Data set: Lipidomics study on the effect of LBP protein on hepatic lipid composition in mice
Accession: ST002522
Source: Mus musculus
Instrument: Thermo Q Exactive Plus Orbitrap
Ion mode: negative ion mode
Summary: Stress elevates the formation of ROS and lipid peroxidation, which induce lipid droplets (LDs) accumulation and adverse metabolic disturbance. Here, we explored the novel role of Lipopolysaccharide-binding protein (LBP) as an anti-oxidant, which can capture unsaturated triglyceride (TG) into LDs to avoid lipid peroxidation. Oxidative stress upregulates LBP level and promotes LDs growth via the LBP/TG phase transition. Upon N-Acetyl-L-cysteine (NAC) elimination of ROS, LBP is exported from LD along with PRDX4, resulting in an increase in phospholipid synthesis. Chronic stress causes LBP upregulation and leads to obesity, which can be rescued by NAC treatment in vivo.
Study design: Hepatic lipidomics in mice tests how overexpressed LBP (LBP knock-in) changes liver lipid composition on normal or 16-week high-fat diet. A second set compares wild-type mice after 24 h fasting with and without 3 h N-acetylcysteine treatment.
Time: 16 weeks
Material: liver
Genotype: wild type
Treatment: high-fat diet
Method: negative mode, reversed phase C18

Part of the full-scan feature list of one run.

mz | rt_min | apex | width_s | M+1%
214.9495 | 14.16 | 5.2e4 | 56 | -
459.8809 | 14.16 | 4.3e4 | 62 | -
336.8918 | 14.19 | 4.1e4 | 14 | -
762.5225 | 14.21 | 2.5e5 | 6 | -
301.5397 | 14.21 | 4.9e4 | 18 | -
454.8438 | 14.21 | 4.6e4 | 83 | -
750.8048 | 14.21 | 4.1e4 | 12 | -
310.8554 | 14.21 | 3.8e4 | 21 | -
668.6162 | 14.23 | 2.3e5 | 7 | 40
658.5875 | 14.23 | 1.1e5 | 6 | -
660.5862 | 14.23 | 5.3e4 | 6 | -
685.6063 | 14.23 | 4.7e4 | 7 | -
540.9003 | 14.23 | 4.4e4 | 36 | -
788.5387 | 14.28 | 9.7e4 | 7 | -
448.8477 | 14.28 | 4.4e4 | 158 | -
386.8567 | 14.30 | 9.5e4 | 96 | -
572.1745 | 14.30 | 4.3e4 | 44 | -
273.1324 | 14.30 | 4.2e4 | 64 | -
712.6418 | 14.32 | 1.8e5 | 7 | 53
702.6125 | 14.35 | 1.1e5 | 6 | -
392.8532 | 14.35 | 5.3e4 | 284 | -
718.7815 | 14.35 | 5.1e4 | 23 | -
595.8551 | 14.35 | 4.9e4 | 18 | -
361.8874 | 14.35 | 3.8e4 | 42 | -
362.9384 | 14.37 | 2.0e5 | 239 | -
294.9511 | 14.37 | 1.5e5 | 268 | -
379.9189 | 14.37 | 4.8e4 | 193 | -
428.9588 | 14.37 | 3.9e4 | 52 | -
662.8317 | 14.39 | 6.1e4 | 52 | -
740.7787 | 14.39 | 5.5e4 | 71 | -
237.8693 | 14.39 | 3.9e4 | 29 | -
710.6264 | 14.42 | 1.8e5 | 7 | 51
700.5977 | 14.42 | 1.2e5 | 7 | -
376.9008 | 14.42 | 1.0e5 | 170 | -
469.9100 | 14.42 | 8.7e4 | 107 | -
318.8692 | 14.42 | 4.8e4 | 41 | -
256.8610 | 14.42 | 4.3e4 | 78 | -
271.1534 | 14.42 | 4.0e4 | 25 | -
392.8353 | 14.44 | 5.3e4 | 184 | -
218.9807 | 14.44 | 4.4e4 | 33 | -
636.8235 | 14.46 | 6.1e4 | 100 | -
215.1633 | 14.46 | 6.0e4 | 172 | -
590.8196 | 14.46 | 4.2e4 | 55 | -
650.8642 | 14.48 | 1.6e5 | 166 | -
512.8751 | 14.48 | 1.0e5 | 108 | -
604.8063 | 14.48 | 5.2e4 | 38 | -
760.8380 | 14.48 | 5.1e4 | 88 | -
215.0667 | 14.48 | 4.6e4 | 22 | -
404.8791 | 14.51 | 9.0e4 | 319 | -
782.8263 | 14.51 | 5.7e4 | 37 | -
472.9136 | 14.51 | 5.6e4 | 115 | -
716.8377 | 14.51 | 4.2e4 | 30 | -
712.8338 | 14.53 | 5.0e4 | 37 | -
602.8136 | 14.53 | 4.1e4 | 45 | -
223.1322 | 14.53 | 3.8e4 | 44 | -
214.9923 | 14.55 | 5.7e4 | 47 | -
333.9357 | 14.60 | 9.0e4 | 242 | -
240.9267 | 14.60 | 8.1e4 | 258 | -
488.8897 | 14.60 | 7.6e4 | 125 | -
537.8969 | 14.60 | 6.2e4 | 165 | -
605.8847 | 14.60 | 5.7e4 | 101 | -
528.8481 | 14.60 | 4.3e4 | 12 | -
436.8915 | 14.60 | 4.0e4 | 48 | -
561.8373 | 14.60 | 3.9e4 | 43 | -
244.8863 | 14.62 | 7.1e4 | 19 | -
231.8692 | 14.64 | 4.7e4 | 45 | -
658.8072 | 14.67 | 4.6e4 | 17 | -
264.9326 | 14.67 | 4.5e4 | 34 | -
315.8311 | 14.67 | 4.0e4 | 21 | -
764.5380 | 14.71 | 2.0e5 | 6 | 41
682.6318 | 14.71 | 1.1e5 | 6 | -
434.8592 | 14.71 | 5.7e4 | 83 | -
391.8937 | 14.71 | 4.9e4 | 11 | -
608.8060 | 14.71 | 4.8e4 | 23 | -
650.7929 | 14.71 | 4.2e4 | 37 | -
638.8216 | 14.71 | 4.2e4 | 14 | -
828.3891 | 14.74 | 4.0e4 | 36 | -
587.2360 | 14.76 | 4.4e4 | 26 | -
634.8868 | 14.76 | 4.0e4 | 29 | -
510.8781 | 14.80 | 2.5e5 | 170 | -
672.8554 | 14.80 | 9.1e4 | 78 | -
430.8587 | 14.80 | 4.8e4 | 40 | -
402.8821 | 14.83 | 1.2e5 | 351 | -
444.8879 | 14.83 | 1.2e5 | 170 | -
707.6091 | 14.83 | 9.8e4 | 7 | -
370.8838 | 14.83 | 7.1e4 | 108 | -
309.1688 | 14.83 | 4.4e4 | 82 | -
866.7947 | 14.83 | 4.3e4 | 21 | -
762.6187 | 14.85 | 8.3e4 | 6 | -
401.9228 | 14.85 | 8.0e4 | 111 | -
740.8423 | 14.85 | 6.5e4 | 37 | -
827.3857 | 14.85 | 5.8e4 | 111 | -
479.8652 | 14.85 | 4.0e4 | 56 | -
588.8207 | 14.87 | 1.1e5 | 169 | -
589.8982 | 14.87 | 5.8e4 | 19 | -
466.8388 | 14.92 | 7.6e4 | 109 | -
215.0671 | 14.92 | 5.1e4 | 29 | -
374.9039 | 14.94 | 2.7e5 | 253 | -
594.8399 | 14.96 | 4.9e4 | 10 | -
205.0236 | 14.96 | 4.4e4 | 110 | -
